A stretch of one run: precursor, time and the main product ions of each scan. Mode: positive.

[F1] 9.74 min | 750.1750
"99.082","29"
"166.127","21"
"302.709","21"
"667.445","27"
"735.961","24"
"746.527","28"
"747.520","35"
"747.892","23"
"748.535","31"
"750.180","100"

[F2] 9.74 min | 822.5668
"215.155","9"
"338.102","7"
"415.949","7"
"455.331","9"
"765.186","7"
"765.531","9"
"820.575","22"
"820.929","10"
"821.065","7"
"822.562","100"

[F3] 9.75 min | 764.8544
"175.138","14"
"177.112","12"
"195.128","14"
"259.169","15"
"267.173","12"
"397.295","16"
"762.532","14"
"762.978","15"
"763.192","19"
"764.853","100"

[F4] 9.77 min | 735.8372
"117.090","20"
"175.132","8"
"367.290","7"
"474.126","8"
"547.365","8"
"733.464","9"
"733.513","22"
"733.705","9"
"734.021","15"
"735.832","100"

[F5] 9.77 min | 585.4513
"96.918","7"
"133.066","7"
"153.064","7"
"174.087","7"
"267.156","8"
"283.268","12"
"342.281","6"
"583.258","7"
"583.483","11"
"585.448","100"

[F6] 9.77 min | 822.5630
"117.086","11"
"247.830","11"
"321.006","10"
"355.739","10"
"467.321","11"
"563.366","13"
"765.194","13"
"819.068","10"
"820.064","12"
"822.565","100"

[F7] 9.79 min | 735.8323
"206.137","12"
"453.796","11"
"533.331","13"
"718.766","11"
"723.200","12"
"732.556","12"
"732.676","12"
"733.483","34"
"734.008","36"
"735.834","100"

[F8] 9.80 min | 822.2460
"239.110","11"
"657.412","16"
"728.492","11"
"765.194","11"
"769.186","10"
"818.635","11"
"819.081","12"
"820.578","25"
"820.645","11"
"822.236","100"

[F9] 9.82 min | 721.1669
"205.083","10"
"268.181","8"
"371.244","10"
"419.296","9"
"468.306","9"
"533.062","9"
"685.436","11"
"718.502","13"
"719.503","9"
"721.161","100"

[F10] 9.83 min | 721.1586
"108.083","8"
"117.093","21"
"157.123","9"
"185.119","7"
"195.077","8"
"257.949","12"
"267.183","10"
"718.499","13"
"719.451","8"
"721.155","100"

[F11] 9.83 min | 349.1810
"137.095","45"
"177.119","57"
"205.081","42"
"210.990","51"
"277.140","42"
"325.946","58"
"333.210","43"
"347.048","49"
"347.184","100"
"347.264","53"

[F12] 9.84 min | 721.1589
"99.082","15"
"101.074","12"
"196.135","11"
"233.169","18"
"505.347","12"
"682.288","11"
"718.508","20"
"719.038","13"
"719.170","17"
"721.158","100"

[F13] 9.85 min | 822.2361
"257.173","10"
"438.293","12"
"467.816","10"
"485.012","10"
"506.351","12"
"767.539","10"
"819.208","9"
"819.585","16"
"820.522","10"
"822.235","100"

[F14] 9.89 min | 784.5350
"101.075","11"
"118.099","10"
"137.104","11"
"177.122","11"
"389.279","10"
"686.804","10"
"777.532","11"
"780.554","14"
"782.035","24"
"784.546","100"

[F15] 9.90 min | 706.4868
"81.031","16"
"115.075","17"
"137.057","15"
"203.050","17"
"411.295","12"
"699.194","14"
"703.518","13"
"703.589","13"
"704.493","15"
"706.481","100"

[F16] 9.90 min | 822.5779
"117.098","10"
"186.129","10"
"233.179","13"
"720.815","12"
"786.011","12"
"818.571","16"
"819.587","12"
"820.579","17"
"820.884","11"
"822.577","100"

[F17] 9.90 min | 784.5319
"233.176","76"
"278.167","67"
"285.174","57"
"311.295","100"
"333.183","85"
"393.794","70"
"554.357","65"
"781.000","70"
"781.525","91"
"782.288","61"

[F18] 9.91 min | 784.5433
"133.088","11"
"235.160","9"
"304.940","7"
"498.349","8"
"513.358","8"
"700.448","7"
"706.828","9"
"782.282","13"
"782.541","28"
"784.535","100"

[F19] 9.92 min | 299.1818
"109.100","8"
"133.084","9"
"187.030","11"
"196.950","12"
"237.144","8"
"283.159","14"
"284.172","8"
"297.141","13"
"297.163","12"
"299.182","100"

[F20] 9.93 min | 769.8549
"101.099","11"
"167.125","12"
"273.192","11"
"333.126","12"
"766.517","16"
"766.625","13"
"767.529","21"
"767.599","15"
"768.211","20"
"769.864","100"

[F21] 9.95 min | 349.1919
"121.062","3"
"126.985","4"
"184.119","3"
"212.905","3"
"235.140","4"
"257.054","3"
"303.078","3"
"347.172","4"
"347.192","4"
"349.187","100"

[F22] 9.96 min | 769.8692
"165.129","66"
"267.183","71"
"304.978","66"
"311.203","80"
"314.310","83"
"391.156","68"
"558.681","66"
"575.344","66"
"767.421","100"
"767.471","66"

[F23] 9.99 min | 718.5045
"244.184","20"
"302.205","28"
"311.195","20"
"311.308","22"
"495.268","20"
"714.975","24"
"715.527","25"
"715.596","26"
"716.553","23"
"718.506","100"

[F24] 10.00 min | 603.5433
"89.017","7"
"197.072","6"
"295.272","7"
"315.865","8"
"361.063","8"
"440.207","6"
"447.974","6"
"601.427","31"
"601.935","10"
"603.540","100"

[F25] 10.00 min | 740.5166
"329.250","12"
"346.231","11"
"389.272","17"
"441.396","14"
"569.384","12"
"685.439","11"
"724.752","11"
"738.037","11"
"738.528","11"
"740.512","100"

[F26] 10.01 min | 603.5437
"101.072","4"
"210.121","4"
"217.105","4"
"271.150","2"
"309.325","4"
"491.831","2"
"601.255","3"
"601.423","11"
"601.937","5"
"603.545","100"

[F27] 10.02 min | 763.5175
"101.070","100"
"129.105","13"
"150.098","12"
"209.031","10"
"273.183","9"
"309.274","10"
"431.120","10"
"569.353","10"
"690.958","10"
"759.634","9"

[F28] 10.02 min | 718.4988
"311.296","16"
"381.263","16"
"383.135","24"
"439.201","23"
"495.266","26"
"551.326","18"
"663.471","25"
"710.159","19"
"716.616","20"
"718.502","100"

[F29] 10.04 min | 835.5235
"173.080","100"
"174.082","19"
"416.317","5"
"686.447","6"
"831.565","7"
"832.239","8"
"832.891","6"
"833.221","18"
"833.566","21"
"833.873","6"

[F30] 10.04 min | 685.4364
"683.467","1"
"685.436","100"

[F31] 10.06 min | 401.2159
"140.958","4"
"167.032","4"
"173.082","5"
"203.068","4"
"265.143","5"
"342.263","4"
"352.681","10"
"355.180","5"
"357.974","4"
"399.307","100"

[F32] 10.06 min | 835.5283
"173.078","100"
"174.082","13"
"438.293","6"
"663.451","5"
"832.224","6"
"832.892","12"
"833.224","14"
"833.565","16"
"833.681","5"
"833.903","5"

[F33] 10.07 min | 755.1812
"315.874","7"
"420.281","7"
"685.432","26"
"686.428","10"
"750.297","7"
"752.017","8"
"753.187","9"
"753.415","9"
"753.518","14"
"755.184","100"

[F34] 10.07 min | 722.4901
"439.201","5"
"495.269","10"
"551.325","9"
"552.331","8"
"663.444","14"
"664.449","10"
"685.435","100"
"686.436","23"
"719.000","7"
"720.829","15"

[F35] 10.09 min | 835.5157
"173.079","100"
"174.084","5"
"441.973","3"
"685.437","4"
"797.911","4"
"832.228","4"
"832.898","12"
"833.230","14"
"833.563","7"
"833.894","10"

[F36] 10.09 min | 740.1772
"206.140","10"
"243.156","12"
"685.431","12"
"686.438","12"
"698.461","11"
"701.390","13"
"702.475","11"
"727.448","10"
"738.549","11"
"740.173","100"

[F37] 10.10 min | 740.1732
"547.288","15"
"573.000","13"
"611.896","12"
"685.429","17"
"724.487","12"
"736.496","19"
"737.490","13"
"738.502","14"
"738.535","16"
"740.178","100"

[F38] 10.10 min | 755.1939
"98.072","13"
"206.140","15"
"325.213","13"
"685.461","13"
"711.471","13"
"735.000","16"
"749.971","15"
"752.005","18"
"753.202","23"
"755.186","100"

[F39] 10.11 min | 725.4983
"439.200","5"
"440.201","3"
"495.265","6"
"607.388","3"
"663.452","7"
"664.449","3"
"685.436","100"
"686.441","43"
"687.440","12"
"725.493","6"

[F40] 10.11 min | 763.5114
"99.084","8"
"101.072","100"
"179.112","9"
"706.495","12"
"706.826","15"
"740.162","10"
"740.853","12"
"751.486","8"
"760.548","12"
"762.010","12"

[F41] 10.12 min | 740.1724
"157.122","17"
"185.117","13"
"195.805","25"
"597.409","12"
"677.737","17"
"685.437","33"
"696.428","12"
"737.486","18"
"738.511","24"
"740.171","100"

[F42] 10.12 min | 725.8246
"439.198","4"
"495.268","5"
"551.331","4"
"663.446","5"
"664.458","5"
"685.432","100"
"686.374","4"
"686.440","68"
"687.454","9"
"725.832","8"

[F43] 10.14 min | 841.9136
"253.109","14"
"307.952","18"
"383.255","19"
"705.840","17"
"810.283","15"
"822.586","16"
"838.756","16"
"839.561","23"
"839.666","16"
"841.907","100"

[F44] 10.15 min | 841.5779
"173.080","23"
"190.896","18"
"209.081","21"
"737.978","19"
"788.872","19"
"789.878","18"
"837.895","30"
"838.580","29"
"839.933","19"
"841.584","100"

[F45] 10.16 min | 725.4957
"81.032","13"
"391.292","9"
"439.213","7"
"495.266","7"
"663.453","14"
"664.467","7"
"685.437","100"
"686.436","34"
"723.478","12"
"725.497","31"

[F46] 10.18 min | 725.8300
"117.092","17"
"175.122","8"
"663.437","9"
"685.437","100"
"686.444","54"
"687.434","12"
"697.863","8"
"723.830","8"
"724.009","17"
"725.831","84"

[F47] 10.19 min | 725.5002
"276.090","10"
"294.206","12"
"297.128","10"
"313.189","10"
"663.444","23"
"680.970","13"
"685.440","100"
"686.434","35"
"687.436","18"
"721.826","16"

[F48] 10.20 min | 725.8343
"99.085","8"
"447.286","6"
"685.438","45"
"686.438","27"
"715.872","6"
"722.467","6"
"723.480","7"
"723.579","6"
"723.605","6"
"725.832","100"

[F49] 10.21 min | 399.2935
"113.056","71"
"141.020","79"
"148.963","52"
"207.133","52"
"300.302","81"
"355.975","57"
"370.192","57"
"397.160","55"
"397.300","100"
"397.333","79"

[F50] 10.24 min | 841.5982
"175.127","45"
"462.340","35"
"504.842","43"
"725.506","47"
"788.882","40"
"795.682","40"
"796.539","100"
"837.577","47"
"838.236","47"
"839.936","51"

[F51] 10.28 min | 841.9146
"302.710","11"
"788.868","11"
"800.770","11"
"808.035","12"
"826.565","10"
"837.902","12"
"838.575","17"
"838.884","18"
"839.628","19"
"841.909","100"

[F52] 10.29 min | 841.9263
"505.323","36"
"699.998","43"
"700.917","29"
"716.991","31"
"788.864","37"
"789.606","27"
"828.864","32"
"837.903","56"
"838.239","100"
"840.357","42"

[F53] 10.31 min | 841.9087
"247.831","7"
"486.070","8"
"676.441","8"
"835.446","8"
"837.590","9"
"837.893","15"
"838.229","15"
"838.581","10"
"840.258","10"
"841.911","100"

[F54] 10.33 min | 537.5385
"203.051","5"
"281.299","23"
"282.280","76"
"283.280","15"
"299.306","28"
"300.309","6"
"489.792","5"
"507.821","5"
"535.333","5"
"537.533","100"

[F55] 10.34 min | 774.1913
"117.090","16"
"173.011","12"
"233.174","11"
"339.897","14"
"380.246","11"
"409.766","10"
"452.911","14"
"726.525","17"
"770.602","17"
"774.193","100"

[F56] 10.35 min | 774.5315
"81.033","14"
"300.283","15"
"311.210","15"
"322.212","13"
"479.054","15"
"559.539","16"
"770.622","22"
"771.615","22"
"772.893","16"
"774.530","100"

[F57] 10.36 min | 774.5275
"157.131","9"
"321.219","9"
"412.301","8"
"447.042","9"
"448.304","8"
"583.890","10"
"728.491","13"
"772.614","10"
"772.898","10"
"774.528","100"

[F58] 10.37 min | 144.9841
"121.966","100"
"122.120","2"
"123.964","2"
"131.962","11"
"132.971","2"
"144.982","42"

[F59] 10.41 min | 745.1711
"251.048","23"
"292.878","18"
"301.186","24"
"369.061","15"
"510.310","20"
"579.307","14"
"738.506","14"
"739.142","16"
"741.518","33"
"745.176","100"

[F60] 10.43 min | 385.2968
"90.976","2"
"106.966","2"
"134.977","2"
"137.056","4"
"282.278","2"
"295.206","3"
"354.276","2"
"383.078","3"
"383.276","12"
"385.295","100"

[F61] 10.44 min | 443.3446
"95.088","19"
"158.047","23"
"273.047","24"
"293.167","23"
"311.160","20"
"313.972","23"
"348.919","19"
"395.175","30"
"441.166","23"
"441.329","100"

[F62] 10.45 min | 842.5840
"669.640","13"
"699.464","15"
"754.996","18"
"796.793","13"
"838.226","14"
"839.112","13"
"839.169","15"
"839.936","13"
"840.922","15"
"842.575","100"

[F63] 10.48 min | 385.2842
"119.964","33"
"193.082","23"
"197.088","29"
"255.114","26"
"295.155","27"
"317.200","29"
"319.003","49"
"363.026","25"
"383.198","35"
"383.279","100"

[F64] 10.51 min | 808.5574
"131.003","13"
"222.989","15"
"243.104","12"
"272.182","13"
"528.591","12"
"678.576","16"
"683.956","10"
"786.832","11"
"804.984","10"
"808.556","100"
